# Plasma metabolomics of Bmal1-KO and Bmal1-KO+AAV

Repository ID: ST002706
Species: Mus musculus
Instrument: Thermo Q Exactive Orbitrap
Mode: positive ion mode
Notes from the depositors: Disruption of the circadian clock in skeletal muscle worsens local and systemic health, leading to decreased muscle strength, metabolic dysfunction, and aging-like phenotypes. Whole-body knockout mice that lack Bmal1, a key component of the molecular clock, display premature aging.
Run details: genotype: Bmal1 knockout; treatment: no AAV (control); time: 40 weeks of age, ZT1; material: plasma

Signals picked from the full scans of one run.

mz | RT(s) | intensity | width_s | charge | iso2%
162.555 | 400 | 1.7e5 | 2 | - | -
150.049 | 400 | 1.5e5 | 3 | 2 | -
284.146 | 400 | 7.9e5 | 2 | 1 | -
159.054 | 400 | 3.3e5 | 2 | 2 | -
208.133 | 400 | 1.9e5 | 3 | 1 | -
202.107 | 400 | 1.7e5 | 2 | - | -
147.546 | 400 | 1.7e5 | 2 | - | -
526.236 | 400 | 1.2e5 | 2 | 1 | -
258.074 | 400 | 1.1e5 | 2 | - | -
141.071 | 400 | 9.9e4 | 3 | - | -
145.086 | 401 | 1.4e5 | 3 | - | -
240.180 | 401 | 7.7e5 | 2 | 1 | -
240.120 | 401 | 6.3e5 | 2 | 1 | -
212.074 | 401 | 1.0e5 | 2 | - | -
182.117 | 402 | 3.0e5 | 2 | 1 | -
246.133 | 402 | 2.7e5 | 2 | 1 | -
224.110 | 402 | 2.7e5 | 3 | 1 | -
257.146 | 402 | 1.9e5 | 5 | - | -
219.098 | 403 | 1.2e5 | 3 | - | -
137.046 | 404 | 1.3e5 | 2 | - | -
320.095 | 404 | 4.8e5 | 2 | 1 | -
298.114 | 404 | 4.3e5 | 3 | 1 | -
336.069 | 404 | 2.4e5 | 2 | 1 | 8
437.174 | 404 | 2.2e5 | 3 | 1 | -
166.072 | 404 | 1.5e5 | 2 | - | -
250.093 | 405 | 6.4e5 | 2 | 1 | -
170.063 | 405 | 1.7e5 | 3 | - | -
106.065 | 405 | 8.6e5 | 3 | 1 | -
171.112 | 405 | 4.6e5 | 3 | 1 | -
208.133 | 405 | 1.7e5 | 3 | 1 | -
125.107 | 405 | 1.3e5 | 3 | - | -
144.102 | 406 | 7.7e5 | 3 | 1 | -
88.040 | 406 | 1.7e5 | 3 | - | -
224.126 | 406 | 1.2e5 | 3 | - | -
154.050 | 406 | 1.1e5 | 4 | - | -
367.149 | 406 | 1.2e5 | 3 | 1 | -
146.117 | 407 | 4.0e5 | 3 | 1 | -
151.061 | 407 | 2.7e5 | 2 | - | -
305.085 | 407 | 2.8e5 | 2 | 1 | -
422.163 | 407 | 1.5e5 | 2 | 1 | -
321.059 | 407 | 1.4e5 | 2 | 1 | -
283.103 | 407 | 1.4e5 | 2 | 1 | -
227.102 | 408 | 1.4e5 | 3 | - | -
183.112 | 408 | 1.9e5 | 3 | - | -
122.547 | 408 | 1.1e5 | 2 | - | -
240.101 | 409 | 9.4e5 | 3 | 1 | -
161.564 | 409 | 1.5e5 | 2 | 2 | -
262.083 | 409 | 1.4e5 | 3 | 1 | -
247.166 | 409 | 3.4e5 | 9 | 1 | -
260.160 | 410 | 1.0e5 | 3 | - | -
237.086 | 412 | 6.8e5 | 3 | - | -
238.092 | 412 | 2.2e5 | 2 | - | -
154.061 | 413 | 3.2e5 | 2 | 1 | -
286.102 | 413 | 2.3e5 | 2 | 1 | -
324.058 | 413 | 1.2e5 | 2 | 1 | -
308.084 | 413 | 1.2e5 | 2 | 1 | -
135.101 | 414 | 2.9e5 | 4 | 1 | -
157.083 | 414 | 2.8e5 | 3 | 1 | -
177.102 | 414 | 8.0e5 | 2 | 1 | -
175.034 | 416 | 1.7e5 | 5 | - | -
210.112 | 416 | 1.5e5 | 16 | 1 | -
257.146 | 416 | 1.3e5 | 6 | - | -
224.110 | 417 | 2.2e5 | 3 | 1 | 16
221.091 | 417 | 2.0e5 | 3 | 1 | -
195.076 | 417 | 5.8e5 | 3 | 1 | -
120.044 | 417 | 3.6e5 | 3 | 1 | -
171.076 | 417 | 2.3e5 | 2 | 1 | -
230.138 | 419 | 1.4e5 | 2 | 1 | -
187.144 | 420 | 9.4e4 | 3 | - | -
223.084 | 422 | 1.9e5 | 2 | 1 | -
122.547 | 422 | 1.2e5 | 1 | - | -
126.091 | 422 | 5.8e5 | 2 | 1 | -
125.107 | 422 | 2.3e5 | 2 | 1 | -
143.118 | 422 | 1.3e5 | 2 | - | -
311.123 | 424 | 3.1e5 | 2 | 1 | -
132.102 | 425 | 6.6e5 | 1 | - | -
178.122 | 425 | 4.9e5 | 7 | 1 | -
120.081 | 425 | 3.1e5 | 1 | - | -
184.985 | 425 | 1.8e5 | 48 | - | -
130.050 | 425 | 1.5e5 | 1 | - | -
115.964 | 425 | 1.1e5 | 2 | - | -
99.513 | 425 | 4.7e5 | 34 | - | -
100.510 | 425 | 2.0e5 | 21 | - | -
74.097 | 425 | 2.0e5 | 1 | - | -
98.014 | 425 | 1.5e5 | 2 | - | -
130.065 | 425 | 1.5e5 | 7 | - | -
262.164 | 425 | 1.6e5 | 3 | 1 | -
91.028 | 425 | 1.4e5 | 87 | - | -
182.078 | 427 | 5.8e5 | 3 | 1 | 3
76.040 | 427 | 4.5e5 | 3 | - | -
221.091 | 427 | 3.8e5 | 2 | 1 | -
158.081 | 427 | 1.6e5 | 3 | - | -
142.086 | 427 | 1.1e5 | 3 | - | -
204.065 | 427 | 9.9e4 | 2 | - | -
85.065 | 427 | 1.9e5 | 4 | - | -
129.054 | 429 | 2.0e5 | 3 | - | -
111.044 | 429 | 2.1e5 | 4 | - | -
183.100 | 429 | 1.3e5 | 25 | 1 | -
136.073 | 430 | 3.5e5 | 3 | 1 | -
284.206 | 430 | 6.7e5 | 3 | 1 | -
122.547 | 430 | 1.2e5 | 1 | - | -
261.130 | 431 | 5.1e5 | 3 | 1 | -
256.175 | 431 | 2.7e5 | 3 | 1 | -
142.086 | 433 | 1.4e5 | 3 | 1 | -
122.547 | 433 | 9.5e4 | 1 | - | -
160.096 | 434 | 5.3e5 | 3 | 1 | -
182.078 | 434 | 1.1e5 | 3 | - | -
194.078 | 434 | 9.6e4 | 2 | - | -
172.096 | 435 | 2.0e5 | 3 | - | -
217.154 | 435 | 9.7e4 | 2 | - | -
302.195 | 436 | 3.4e5 | 2 | 1 | -
265.121 | 436 | 5.9e5 | 3 | 1 | 4
218.969 | 436 | 3.3e5 | 5 | 1 | 5
242.045 | 436 | 9.7e4 | 4 | - | -
166.086 | 437 | 2.6e5 | 3 | 1 | -
295.005 | 437 | 2.0e5 | 4 | 1 | -
484.177 | 437 | 1.1e5 | 3 | 1 | -
122.547 | 437 | 3.2e5 | 1 | - | -
271.989 | 437 | 1.1e5 | 4 | - | -
158.081 | 437 | 3.5e5 | 3 | 1 | -
83.050 | 437 | 2.4e5 | 3 | - | -
180.063 | 437 | 1.2e5 | 3 | 1 | -
231.170 | 438 | 4.3e5 | 2 | 1 | -
275.109 | 438 | 1.1e5 | 3 | 1 | -
298.185 | 438 | 1.1e5 | 3 | 1 | -
121.028 | 439 | 3.1e5 | 3 | 1 | -
196.060 | 439 | 2.1e5 | 3 | 1 | -
139.039 | 442 | 1.7e5 | 3 | 1 | -
279.133 | 442 | 1.1e5 | 3 | 1 | -
158.117 | 444 | 5.1e5 | 2 | 1 | -
192.068 | 444 | 2.8e5 | 3 | 1 | -
144.065 | 444 | 1.3e5 | 3 | - | -
102.092 | 445 | 1.1e5 | 86 | - | -
160.096 | 446 | 1.6e5 | 3 | - | -
198.120 | 447 | 9.5e4 | 11 | 2 | -
127.039 | 447 | 4.0e5 | 3 | 1 | -
192.138 | 448 | 5.3e5 | 4 | 1 | -
283.174 | 448 | 4.6e5 | 3 | 1 | -
305.156 | 448 | 3.1e5 | 2 | 1 | 14
328.232 | 448 | 3.0e5 | 2 | 1 | -
254.135 | 448 | 1.3e5 | 3 | - | -
300.201 | 448 | 5.7e5 | 3 | 1 | -
74.097 | 450 | 1.2e5 | 6 | - | -
218.066 | 451 | 1.5e5 | 7 | 1 | 12
178.086 | 451 | 9.6e4 | 2 | - | -
175.034 | 452 | 2.0e5 | 5 | 1 | -
188.074 | 453 | 1.2e5 | 2 | 1 | -
367.149 | 453 | 5.3e5 | 3 | 1 | 4
254.135 | 453 | 1.2e5 | 3 | 1 | -
370.168 | 454 | 4.3e5 | 3 | 1 | 4
264.126 | 454 | 1.1e5 | 2 | - | -
141.091 | 454 | 1.8e5 | 87 | - | -
254.992 | 455 | 1.6e5 | 3 | 1 | -
250.037 | 455 | 1.5e5 | 3 | - | -
231.170 | 455 | 7.8e5 | 2 | 1 | -
229.113 | 455 | 1.8e5 | 2 | 1 | -
310.138 | 455 | 1.1e5 | 2 | 1 | -
207.131 | 456 | 1.1e5 | 2 | - | -
314.180 | 456 | 9.6e4 | 3 | - | -
181.060 | 457 | 5.1e5 | 2 | 1 | -
122.547 | 457 | 4.9e5 | 1 | - | -
206.044 | 457 | 1.7e5 | 3 | 1 | -
140.528 | 457 | 3.0e5 | 3 | - | -
152.036 | 457 | 2.1e5 | 2 | 2 | -
137.059 | 457 | 1.2e5 | 86 | - | -
295.092 | 458 | 6.6e5 | 3 | 1 | -
267.097 | 458 | 3.7e5 | 2 | 1 | -
317.073 | 458 | 1.6e5 | 2 | 1 | -
132.044 | 458 | 1.3e5 | 3 | - | -
257.146 | 458 | 1.2e5 | 13 | - | -
215.084 | 458 | 3.6e5 | 2 | 1 | -
197.128 | 460 | 1.8e5 | 3 | - | -
122.547 | 460 | 5.0e5 | 1 | - | -
94.546 | 460 | 9.9e4 | 29 | - | -
413.140 | 461 | 1.5e5 | 2 | 1 | -
344.227 | 462 | 6.4e5 | 2 | 1 | 3
327.200 | 462 | 2.2e5 | 2 | 1 | -
349.182 | 462 | 1.5e5 | 2 | 1 | -
372.258 | 462 | 1.2e5 | 2 | 1 | -
232.130 | 463 | 1.0e5 | 2 | - | -
122.547 | 463 | 3.4e5 | 1 | - | -
289.175 | 463 | 2.5e5 | 2 | 1 | -
127.075 | 463 | 2.3e5 | 6 | 1 | -
109.065 | 463 | 1.3e5 | 3 | - | -
102.536 | 464 | 1.4e5 | 29 | - | -
178.086 | 464 | 3.6e5 | 2 | 1 | -
182.081 | 464 | 3.2e5 | 2 | - | -
136.075 | 464 | 1.9e5 | 2 | 1 | -
206.081 | 464 | 1.4e5 | 2 | 1 | -
156.042 | 465 | 6.2e5 | 11 | - | -
145.035 | 465 | 2.4e5 | 88 | - | -
112.018 | 465 | 1.7e5 | 46 | - | -
257.146 | 465 | 1.5e5 | 2 | - | -
95.044 | 465 | 1.2e5 | 37 | - | -
153.054 | 465 | 1.1e5 | 8 | - | -
81.521 | 465 | 2.3e5 | 46 | - | -
75.030 | 466 | 2.1e5 | 1 | - | -
215.164 | 466 | 1.0e5 | 14 | - | -
220.182 | 466 | 1.5e5 | 88 | - | -
110.009 | 466 | 1.4e5 | 4 | - | -
264.142 | 466 | 4.6e5 | 2 | - | -
224.110 | 466 | 3.8e5 | 2 | - | -
437.205 | 466 | 2.2e5 | 1 | - | -
117.066 | 466 | 1.8e5 | 2 | - | -
434.186 | 466 | 3.6e5 | 3 | - | -
249.060 | 466 | 3.5e5 | 3 | - | -
261.123 | 466 | 3.0e5 | 2 | - | -
411.193 | 466 | 1.6e5 | 2 | - | -
77.038 | 466 | 1.0e5 | 1 | - | -
170.060 | 466 | 5.7e5 | 2 | - | -
133.084 | 466 | 2.5e5 | 1 | - | -
349.172 | 466 | 1.8e5 | 2 | - | -
240.104 | 466 | 1.8e5 | 2 | - | -
222.094 | 466 | 1.1e5 | 3 | - | -
74.024 | 466 | 4.0e5 | 1 | - | -
81.521 | 466 | 4.0e5 | 3 | - | -
221.092 | 466 | 3.2e5 | 3 | - | -
234.131 | 466 | 2.3e5 | 1 | - | -
172.072 | 466 | 1.9e5 | 2 | - | -
143.072 | 467 | 5.9e5 | 2 | - | -
146.091 | 467 | 5.2e5 | 2 | - | -
252.080 | 467 | 3.7e5 | 3 | - | -
173.079 | 467 | 3.5e5 | 3 | - | -
119.089 | 467 | 3.3e5 | 4 | - | -
133.080 | 467 | 1.7e5 | 2 | - | -
435.190 | 467 | 1.0e5 | 2 | - | -
160.075 | 467 | 6.5e5 | 2 | - | -
163.094 | 467 | 6.4e5 | 3 | - | -
75.030 | 467 | 4.2e5 | 2 | - | -
142.064 | 467 | 3.4e5 | 2 | - | -
70.013 | 467 | 2.7e5 | 5 | - | -
211.122 | 467 | 2.1e5 | 1 | - | -
205.598 | 467 | 1.9e5 | 2 | - | -
224.128 | 467 | 1.5e5 | 4 | - | -
74.024 | 467 | 3.7e5 | 1 | - | -
115.053 | 467 | 3.7e5 | 2 | - | -
203.082 | 467 | 1.6e5 | 1 | - | -
231.112 | 467 | 1.5e5 | 1 | - | -
194.117 | 467 | 1.3e5 | 3 | - | -
274.143 | 467 | 8.4e5 | 2 | 1 | -
157.076 | 467 | 1.2e5 | 2 | - | -
232.116 | 467 | 1.2e5 | 1 | - | -
289.048 | 468 | 1.4e5 | 2 | - | -
431.167 | 468 | 1.3e5 | 2 | - | -
237.085 | 468 | 1.2e5 | 1 | - | -
129.091 | 468 | 3.7e5 | 9 | - | -
102.013 | 468 | 1.1e5 | 8 | - | -
120.044 | 468 | 1.5e5 | 3 | - | -
220.182 | 469 | 1.5e5 | 355 | - | -
358.206 | 469 | 1.2e5 | 2 | - | -
138.055 | 469 | 1.1e5 | 3 | - | -
215.125 | 469 | 1.2e5 | 6 | - | -
189.148 | 469 | 1.5e5 | 3 | 1 | -
257.146 | 469 | 1.5e5 | 3 | - | -
156.042 | 470 | 6.4e5 | 18 | 1 | 8
155.070 | 470 | 1.6e5 | 5 | - | -
288.107 | 470 | 1.2e5 | 2 | - | -
174.055 | 470 | 1.0e5 | 3 | - | -
190.049 | 471 | 2.2e5 | 3 | 1 | -
264.141 | 472 | 5.6e5 | 2 | 1 | -
261.122 | 472 | 2.7e5 | 2 | 1 | -
388.253 | 473 | 6.1e5 | 2 | 1 | 3
371.226 | 473 | 1.5e5 | 2 | 1 | -
393.208 | 473 | 9.9e4 | 2 | 1 | -
88.024 | 474 | 2.9e5 | 54 | - | -
82.538 | 475 | 8.8e5 | 141 | - | -
122.547 | 475 | 4.1e5 | 1 | - | -
83.038 | 475 | 1.1e5 | 141 | - | -
263.138 | 476 | 1.1e5 | 3 | - | -
143.039 | 477 | 4.8e5 | 191 | - | -
130.159 | 478 | 8.4e5 | 4 | 1 | -
148.977 | 478 | 3.0e5 | 54 | - | -
267.097 | 478 | 1.1e5 | 3 | 1 | -
185.080 | 478 | 1.2e5 | 3 | - | -
228.062 | 479 | 4.7e5 | 3 | 1 | -
146.060 | 479 | 4.0e5 | 3 | - | -
244.036 | 479 | 1.2e5 | 3 | - | -
245.185 | 479 | 1.1e5 | 3 | - | -
244.154 | 479 | 1.7e5 | 2 | 1 | -
180.102 | 479 | 1.0e5 | 3 | - | -
242.120 | 479 | 9.4e4 | 2 | 1 | -
182.044 | 480 | 1.7e5 | 3 | - | -
154.050 | 480 | 1.1e5 | 3 | - | -
189.148 | 480 | 2.1e5 | 11 | 1 | -
143.070 | 482 | 1.0e5 | 13 | - | -
338.086 | 482 | 6.5e5 | 2 | 1 | 3
432.279 | 482 | 5.0e5 | 2 | 1 | 5
164.034 | 482 | 1.3e5 | 4 | - | -
415.252 | 482 | 1.0e5 | 2 | - | -
211.130 | 483 | 1.7e5 | 11 | - | -
100.011 | 483 | 1.1e5 | 225 | - | -
141.071 | 483 | 1.1e5 | 26 | - | -
114.073 | 483 | 1.0e5 | 45 | - | -
154.990 | 483 | 9.9e4 | 131 | - | -
122.547 | 483 | 6.0e5 | 1 | - | -
180.070 | 483 | 2.3e5 | 2 | 2 | -
168.562 | 484 | 2.2e5 | 3 | 2 | -
197.100 | 484 | 1.7e5 | 2 | - | -
407.191 | 484 | 3.0e5 | 3 | 1 | -
173.153 | 485 | 1.2e5 | 3 | - | -
216.138 | 485 | 1.0e5 | 3 | 1 | 22
208.060 | 485 | 2.4e5 | 3 | 1 | -
196.039 | 486 | 1.5e5 | 3 | - | -
150.536 | 486 | 1.0e5 | 3 | - | -
202.047 | 487 | 8.7e5 | 2 | 1 | -
162.054 | 487 | 2.7e5 | 2 | 1 | -
118.065 | 487 | 2.2e5 | 2 | 1 | -
77.039 | 487 | 9.5e4 | 2 | - | -
327.139 | 487 | 9.5e4 | 2 | - | -
224.029 | 487 | 1.5e5 | 3 | - | -
155.070 | 487 | 2.6e5 | 4 | 1 | -
263.102 | 488 | 2.7e5 | 3 | - | -
134.027 | 489 | 6.2e5 | 3 | 1 | -
224.040 | 489 | 6.1e5 | 3 | 1 | 10
246.022 | 489 | 1.8e5 | 2 | 1 | 10
476.306 | 490 | 3.5e5 | 2 | 1 | -
172.096 | 490 | 1.6e5 | 3 | 1 | -
122.547 | 490 | 4.6e5 | 1 | - | -
377.144 | 490 | 3.4e5 | 2 | 1 | -
263.102 | 492 | 2.0e5 | 3 | - | -
229.100 | 492 | 1.8e5 | 3 | 1 | -
275.105 | 493 | 1.3e5 | 3 | 1 | -
174.112 | 494 | 5.1e5 | 3 | 1 | -
128.107 | 494 | 4.3e5 | 3 | 1 | -
245.095 | 494 | 1.6e5 | 2 | - | -
156.102 | 494 | 1.5e5 | 3 | - | -
245.185 | 494 | 2.6e5 | 3 | - | -
263.138 | 494 | 1.3e5 | 3 | 1 | -
196.094 | 494 | 9.8e4 | 2 | - | -
275.138 | 495 | 4.8e5 | 2 | 1 | -
278.157 | 495 | 4.6e5 | 2 | - | -
292.989 | 495 | 1.4e5 | 3 | - | -
226.143 | 495 | 1.1e5 | 2 | - | -
132.044 | 495 | 9.0e5 | 3 | 1 | -
133.052 | 495 | 7.7e5 | 3 | - | -
265.096 | 495 | 4.8e5 | 2 | 1 | -
257.980 | 495 | 2.9e5 | 4 | 1 | -
334.016 | 495 | 1.7e5 | 3 | 1 | -
247.086 | 495 | 1.6e5 | 2 | 1 | -
311.000 | 495 | 1.1e5 | 4 | - | -
150.055 | 495 | 1.0e5 | 3 | - | -
261.086 | 496 | 1.3e5 | 2 | 1 | -
264.105 | 496 | 1.2e5 | 2 | - | -
188.070 | 496 | 1.1e5 | 2 | 1 | -
146.093 | 496 | 6.1e5 | 2 | 1 | -
340.102 | 496 | 3.6e5 | 2 | 1 | -
171.138 | 496 | 3.0e5 | 4 | 1 | -
100.033 | 496 | 1.0e5 | 141 | - | -
144.080 | 496 | 6.9e5 | 2 | 1 | -
520.332 | 496 | 2.1e5 | 2 | 1 | -
333.241 | 497 | 1.4e5 | 2 | 1 | -
185.117 | 500 | 2.0e5 | 3 | 1 | -
225.109 | 500 | 1.6e5 | 3 | - | -
167.106 | 500 | 4.1e5 | 3 | 1 | -
203.127 | 500 | 1.7e5 | 2 | - | -
149.096 | 500 | 1.3e5 | 3 | - | -
169.085 | 500 | 2.3e5 | 11 | 1 | -
180.065 | 501 | 1.1e5 | 3 | - | -
192.065 | 502 | 7.2e5 | 3 | 1 | -
146.060 | 502 | 1.2e5 | 3 | - | -
147.044 | 502 | 9.8e4 | 3 | - | -
564.358 | 503 | 1.2e5 | 2 | 1 | -
122.547 | 503 | 2.5e5 | 1 | - | -
234.131 | 504 | 2.9e5 | 2 | 1 | -
170.117 | 505 | 2.6e5 | 3 | 1 | -
188.128 | 505 | 1.4e5 | 3 | - | -
196.094 | 505 | 9.2e5 | 2 | 1 | -
86.097 | 505 | 6.8e5 | 2 | 1 | -
147.560 | 505 | 1.8e5 | 2 | - | -
354.193 | 506 | 2.6e5 | 3 | 3 | -
202.144 | 507 | 1.6e5 | 2 | - | -
120.081 | 507 | 1.0e5 | 3 | - | -
76.040 | 507 | 6.4e5 | 2 | - | -
91.054 | 507 | 5.7e5 | 3 | 1 | -
146.036 | 507 | 3.7e5 | 2 | - | -
176.070 | 507 | 3.2e5 | 2 | 1 | -
239.138 | 507 | 2.9e5 | 2 | 1 | -
137.031 | 507 | 2.4e5 | 2 | - | -
149.555 | 507 | 1.3e5 | 2 | - | -
238.044 | 507 | 1.1e5 | 3 | - | -
171.992 | 507 | 5.4e5 | 227 | 1 | -
157.544 | 507 | 2.6e5 | 2 | 2 | -
134.528 | 507 | 9.9e4 | 2 | - | -
199.987 | 508 | 3.6e5 | 142 | - | -
206.084 | 508 | 6.2e5 | 3 | 1 | 5
122.027 | 508 | 1.3e5 | 3 | - | -
334.139 | 508 | 1.3e5 | 3 | 1 | -
365.231 | 509 | 5.0e5 | 3 | 1 | 4
236.055 | 510 | 1.6e5 | 3 | 1 | -
497.133 | 511 | 4.2e5 | 3 | 1 | 8
226.143 | 511 | 1.0e5 | 2 | - | -
127.112 | 512 | 4.6e5 | 13 | 1 | -
81.070 | 512 | 2.0e5 | 6 | - | -
153.091 | 513 | 2.3e5 | 63 | - | -
174.112 | 514 | 2.5e5 | 3 | 1 | -
258.169 | 514 | 1.7e5 | 7 | 1 | -
211.143 | 514 | 2.6e5 | 3 | 1 | -
235.093 | 514 | 1.8e5 | 7 | - | -
206.084 | 514 | 2.3e5 | 3 | 1 | -
127.075 | 514 | 2.2e5 | 98 | 1 | -
